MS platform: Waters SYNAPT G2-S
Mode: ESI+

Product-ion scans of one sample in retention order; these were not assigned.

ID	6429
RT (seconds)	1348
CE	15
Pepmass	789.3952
#m/z (Th), Height
76.015, 280
100.128, 366
197.078, 292
203.219, 317
209.001, 439
295.291, 500
310.338, 414
340.959, 280
343.187, 353
374.996, 353
376.104, 767
384.869, 256
388.227, 244
388.939, 244
408.728, 280
447.176, 451
453.292, 560
470.655, 926
487.136, 999
510.449, 609
515.060, 402
575.149, 402
611.152, 402
632.186, 280
632.858, 366
693.689, 560
711.228, 439
774.583, 755

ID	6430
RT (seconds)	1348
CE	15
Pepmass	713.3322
#m/z (Th), Height
239.004, 999
240.003, 414
313.019, 602
313.895, 92
314.017, 147
315.031, 340
353.064, 100
355.058, 112
355.066, 516
356.068, 148
357.040, 83
358.057, 188
358.079, 157
359.965, 122
371.064, 131
378.966, 126
452.097, 292
470.133, 148
473.956, 83
475.160, 170
476.167, 161
539.902, 100
559.091, 87
582.219, 122
584.195, 87
586.173, 113
593.236, 144
673.210, 118

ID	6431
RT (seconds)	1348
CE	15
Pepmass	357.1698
#m/z (Th), Height
91.052, 579
170.125, 579
252.945, 552
268.301, 999
269.306, 394
272.151, 657
330.086, 500

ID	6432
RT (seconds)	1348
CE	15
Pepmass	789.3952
#m/z (Th), Height
145.049, 480
225.168, 666
228.206, 454
276.927, 636
345.779, 908
365.794, 939
372.978, 787
414.015, 454
416.039, 969
502.352, 605
524.715, 424
533.118, 575
655.125, 969
708.313, 424
724.021, 454
726.277, 666
774.298, 999
775.133, 636

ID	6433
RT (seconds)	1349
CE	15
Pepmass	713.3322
#m/z (Th), Height
83.086, 77
225.990, 64
239.005, 999
240.001, 182
241.002, 121
253.984, 87
299.001, 98
309.280, 90
313.018, 460
328.031, 98
345.380, 87
354.049, 121
355.067, 331
356.068, 100
357.066, 258
357.084, 209
358.079, 164
413.132, 90
433.111, 72
454.896, 64
474.147, 72
475.157, 189
476.148, 131
476.159, 120
477.172, 85
582.084, 128
696.059, 69
713.339, 154

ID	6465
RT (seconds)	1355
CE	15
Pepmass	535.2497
#m/z (Th), Height
138.963, 67
153.018, 79
167.796, 71
179.001, 999
180.001, 207
194.979, 74
194.995, 98
253.015, 218
253.020, 551
254.018, 86
255.016, 205
255.031, 782
256.036, 231
257.029, 85
271.028, 85
295.069, 70
297.079, 333
298.081, 154
299.073, 67
300.203, 79
307.703, 106
325.189, 85
335.378, 64
415.152, 64
444.930, 87
447.010, 88
464.455, 64
506.839, 69

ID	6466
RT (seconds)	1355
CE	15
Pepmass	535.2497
#m/z (Th), Height
179.001, 822
180.001, 95
180.998, 90
192.985, 74
194.997, 72
196.994, 60
239.009, 58
250.241, 35
253.015, 413
254.016, 143
255.032, 999
256.028, 47
256.033, 142
257.028, 80
266.995, 50
273.047, 56
289.185, 32
297.077, 57
297.084, 55
299.084, 36
300.092, 49
328.030, 34
331.064, 48
332.063, 39
415.152, 72
424.300, 58
473.904, 33
478.815, 64

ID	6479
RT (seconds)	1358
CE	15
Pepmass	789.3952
#m/z (Th), Height
69.884, 999
121.905, 372
165.958, 361
174.891, 680
175.025, 393
202.160, 468
204.216, 383
246.089, 414
292.766, 489
325.364, 457
361.881, 404
369.177, 553
453.117, 425
453.314, 457
462.381, 670
527.114, 446
543.679, 542
552.642, 393
554.743, 457
577.167, 404
589.530, 425
596.305, 478
660.068, 404
672.241, 531
714.008, 478
714.630, 468
766.786, 393
775.121, 414

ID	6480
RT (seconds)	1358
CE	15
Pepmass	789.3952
#m/z (Th), Height
76.957, 932
93.932, 599
271.289, 755
339.005, 577
378.000, 555
414.135, 666
425.482, 599
442.355, 666
472.087, 777
488.485, 733
493.081, 577
493.092, 724
504.255, 644
518.403, 688
519.595, 621
562.138, 999
608.053, 599
612.151, 577
618.947, 577
623.703, 955
632.181, 688
654.196, 777
656.588, 843
665.481, 755
676.476, 799
689.380, 599
696.988, 799
702.743, 688

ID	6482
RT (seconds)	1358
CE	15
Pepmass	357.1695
#m/z (Th), Height
51.943, 630
98.104, 599
104.002, 563
108.936, 469
120.900, 545
129.126, 418
149.852, 470
157.025, 690
173.109, 599
178.121, 527
179.036, 599
183.212, 726
197.766, 418
217.918, 545
218.092, 490
218.913, 527
234.955, 999
240.271, 418
249.060, 527
269.303, 981
270.771, 436
283.811, 545
288.030, 472
305.204, 400
316.922, 545
331.303, 654
334.939, 418
344.075, 963

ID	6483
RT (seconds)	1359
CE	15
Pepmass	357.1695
#m/z (Th), Height
67.900, 384
69.962, 948
135.064, 589
179.037, 768
180.161, 487
192.934, 999
195.814, 538
209.879, 410
216.794, 589
233.817, 410
242.765, 384
244.142, 384
263.233, 589
268.299, 487
269.184, 819
287.704, 410
298.907, 743
315.008, 384
322.738, 692
326.966, 435

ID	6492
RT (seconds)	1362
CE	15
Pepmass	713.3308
#m/z (Th), Height
161.080, 129
185.085, 107
239.004, 999
240.004, 129
285.277, 212
313.022, 633
314.022, 161
315.035, 405
317.027, 102
329.015, 110
339.035, 102
355.066, 419
355.074, 154
357.078, 131
357.086, 167
357.959, 94
358.086, 107
358.100, 99
390.064, 115
469.177, 147
475.157, 274
476.153, 96
477.152, 94
508.699, 121
594.244, 105
624.085, 126
680.244, 113
711.671, 107

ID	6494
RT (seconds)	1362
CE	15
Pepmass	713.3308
#m/z (Th), Height
212.151, 126
239.004, 999
240.004, 210
241.004, 157
253.019, 104
313.016, 253
314.018, 152
314.998, 152
315.021, 95
315.036, 233
317.035, 67
342.215, 104
352.864, 95
353.052, 146
354.047, 151
355.066, 584
356.063, 127
356.071, 114
357.077, 124
357.088, 162
358.087, 226
431.100, 225
455.342, 81
475.161, 121
593.235, 126
614.535, 70
642.698, 107
713.322, 70

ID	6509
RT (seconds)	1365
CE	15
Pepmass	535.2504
#m/z (Th), Height
179.002, 999
180.001, 98
192.982, 77
194.996, 163
238.999, 64
253.016, 879
253.025, 126
254.016, 133
255.032, 675
256.034, 335
257.032, 143
265.790, 68
271.025, 71
272.026, 60
297.079, 416
299.072, 84
323.026, 54
344.285, 124
349.289, 73
352.260, 71
352.882, 67
363.382, 54
395.441, 54
436.278, 64
454.267, 59
467.437, 60
497.490, 54
530.667, 82

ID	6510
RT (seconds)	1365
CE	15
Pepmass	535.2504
#m/z (Th), Height
147.065, 63
179.002, 796
179.105, 75
179.999, 281
180.998, 91
181.004, 67
181.142, 61
181.195, 45
181.998, 87
194.996, 320
196.951, 54
197.000, 46
239.004, 69
253.017, 860
254.017, 275
255.031, 999
256.030, 292
256.038, 93
257.029, 117
257.037, 102
295.903, 111
297.079, 386
332.065, 49
362.247, 60
415.156, 50
415.167, 58
424.106, 46
465.846, 37

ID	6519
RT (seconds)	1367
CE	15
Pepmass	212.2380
#m/z (Th), Height
69.031, 871
79.009, 410
80.094, 453
96.976, 487
97.070, 615
103.057, 529
108.040, 384
122.157, 384
123.043, 563
123.981, 794
124.081, 410
125.053, 999
135.914, 410
140.012, 871
141.165, 563
143.981, 461
159.906, 461
164.932, 660
172.979, 461
173.089, 589
178.963, 717
179.938, 561
185.180, 461
192.984, 640
193.982, 461
197.913, 743
205.076, 692
212.239, 768

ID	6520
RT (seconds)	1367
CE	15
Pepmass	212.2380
#m/z (Th), Height
118.997, 72
177.018, 91
178.964, 82
192.981, 100
194.959, 106
195.029, 86
195.215, 86
212.239, 999

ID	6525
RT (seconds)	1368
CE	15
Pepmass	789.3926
#m/z (Th), Height
68.942, 630
109.136, 402
141.928, 380
180.134, 423
193.227, 999
233.827, 402
297.706, 510
367.262, 413
375.935, 413
390.381, 348
398.716, 619
413.390, 358
416.032, 478
416.705, 510
446.932, 456
449.228, 467
509.274, 391
534.495, 467
535.908, 467
642.396, 402
642.796, 348
651.441, 565
659.962, 369
684.591, 369
718.408, 532
771.767, 562
785.059, 510
786.180, 478

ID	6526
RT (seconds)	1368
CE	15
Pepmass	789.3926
#m/z (Th), Height
53.946, 999
79.093, 276
166.040, 172
201.976, 482
264.149, 336
285.115, 250
377.005, 301
385.165, 267
385.955, 258
386.702, 198
387.773, 284
404.656, 190
414.473, 190
424.006, 233
451.044, 534
458.108, 164
506.529, 215
520.585, 172
527.680, 250
551.643, 207
555.131, 474
611.149, 456
623.242, 172
673.313, 310
713.912, 207
747.484, 267
751.581, 327
762.626, 319

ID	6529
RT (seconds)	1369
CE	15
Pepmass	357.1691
#m/z (Th), Height
80.087, 250
91.056, 300
92.871, 400
107.080, 312
113.146, 375
121.128, 325
125.096, 262
155.815, 262
156.986, 500
159.906, 250
179.036, 275
227.103, 250
240.180, 387
240.266, 412
240.816, 350
248.254, 262
253.717, 750
257.804, 550
268.300, 999
276.956, 337
281.703, 287
296.686, 262
324.164, 275
331.239, 287
340.161, 287
347.969, 287
352.348, 337
352.677, 487

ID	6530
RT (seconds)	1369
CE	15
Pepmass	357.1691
#m/z (Th), Height
53.967, 207
59.891, 164
123.047, 164
125.864, 305
138.129, 425
178.963, 164
192.979, 164
197.045, 469
200.105, 175
256.906, 175
263.894, 164
268.297, 999
268.305, 833
273.867, 196
296.917, 218
303.196, 184
319.255, 207
337.981, 283
342.960, 218
343.090, 251

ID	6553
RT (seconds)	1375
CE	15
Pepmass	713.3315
#m/z (Th), Height
239.005, 999
240.007, 308
252.981, 238
255.000, 109
311.001, 87
313.019, 519
314.024, 464
315.013, 103
315.026, 126
316.036, 148
317.027, 219
318.035, 177
342.058, 109
354.054, 106
355.069, 988
356.064, 106
357.072, 126
357.083, 122
358.075, 189
358.083, 144
358.089, 135
375.091, 138
377.831, 116
433.090, 100
433.114, 187
476.160, 177
477.159, 129
594.250, 106

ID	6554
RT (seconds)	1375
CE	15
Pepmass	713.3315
#m/z (Th), Height
220.960, 70
222.975, 101
238.999, 308
239.004, 999
239.168, 79
239.273, 70
240.003, 87
240.010, 89
241.001, 254
252.983, 108
299.002, 90
311.001, 88
313.019, 598
315.033, 211
317.035, 67
341.054, 86
343.064, 83
355.065, 808
356.067, 135
357.066, 211
357.086, 138
358.091, 90
359.079, 150
359.088, 91
438.842, 90
473.142, 144
475.158, 384
593.227, 79

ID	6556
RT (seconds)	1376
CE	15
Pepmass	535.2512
#m/z (Th), Height
73.046, 72
86.030, 45
160.917, 56
176.985, 51
179.001, 999
180.001, 188
180.996, 66
192.982, 86
194.996, 127
202.030, 46
241.943, 47
244.051, 80
253.017, 502
254.016, 140
255.032, 924
256.034, 308
257.025, 49
257.030, 127
259.272, 60
282.056, 62
297.079, 102
298.080, 50
313.670, 40
344.037, 41
405.206, 44
407.483, 61
415.158, 54
460.047, 58

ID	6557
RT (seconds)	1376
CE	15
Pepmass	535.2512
#m/z (Th), Height
135.028, 117
147.064, 41
179.001, 999
179.997, 41
180.003, 194
180.995, 108
181.001, 67
182.002, 40
192.980, 125
194.993, 110
253.016, 814
254.013, 50
254.020, 46
255.032, 952
256.027, 42
256.037, 190
257.028, 171
258.034, 49
285.060, 41
286.767, 41
297.080, 337
297.149, 41
298.072, 54
298.084, 93
351.054, 46
415.165, 45
445.749, 61
479.793, 44

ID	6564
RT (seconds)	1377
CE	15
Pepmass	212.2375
#m/z (Th), Height
50.068, 500
58.968, 269
64.902, 557
75.931, 999
87.892, 423
92.075, 596
93.126, 403
95.105, 269
99.060, 340
108.909, 442
130.897, 269
138.986, 307
153.005, 438
171.002, 346
178.067, 307
179.033, 288
182.098, 903
185.141, 382
192.992, 365
194.960, 480
212.241, 864

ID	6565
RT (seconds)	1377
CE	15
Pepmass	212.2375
#m/z (Th), Height
61.079, 126
66.088, 94
72.078, 84
82.988, 90
109.138, 108
121.015, 114
125.903, 120
170.935, 144
171.090, 156
178.963, 175
192.981, 180
196.109, 235
212.236, 999

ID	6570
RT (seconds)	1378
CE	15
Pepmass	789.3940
#m/z (Th), Height
56.052, 525
99.119, 948
136.169, 610
200.881, 626
214.094, 660
226.171, 525
250.887, 542
291.061, 559
297.061, 610
315.262, 508
371.800, 999
395.755, 576
487.678, 508
497.034, 813
529.819, 593
533.887, 626
535.420, 626
594.701, 779
613.380, 593
622.822, 762
629.689, 576
649.387, 796
656.708, 576
680.808, 694
691.548, 651
703.816, 762
749.050, 643
779.910, 593

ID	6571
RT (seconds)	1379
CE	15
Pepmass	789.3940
#m/z (Th), Height
64.018, 489
65.938, 408
95.980, 652
170.162, 387
203.049, 469
282.740, 632
299.971, 775
311.139, 999
351.737, 510
441.075, 877
455.558, 469
479.927, 408
491.067, 632
499.373, 469
530.561, 938
535.116, 530
579.585, 632
582.769, 714
592.245, 469
619.433, 571
649.124, 550
666.472, 408
677.450, 469
699.457, 469
719.699, 530
720.385, 449
727.000, 469
743.188, 673

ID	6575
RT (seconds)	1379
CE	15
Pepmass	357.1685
#m/z (Th), Height
57.028, 739
83.870, 847
85.905, 695
88.950, 478
136.870, 478
139.090, 565
148.121, 673
150.048, 652
153.184, 521
180.800, 673
185.952, 521
211.078, 586
230.175, 673
236.801, 521
259.074, 652
268.302, 630
282.148, 934
289.918, 543
294.982, 630
295.025, 630
295.229, 803
299.962, 630
301.781, 586
304.976, 586
322.195, 543
333.842, 999
338.927, 630
340.354, 673
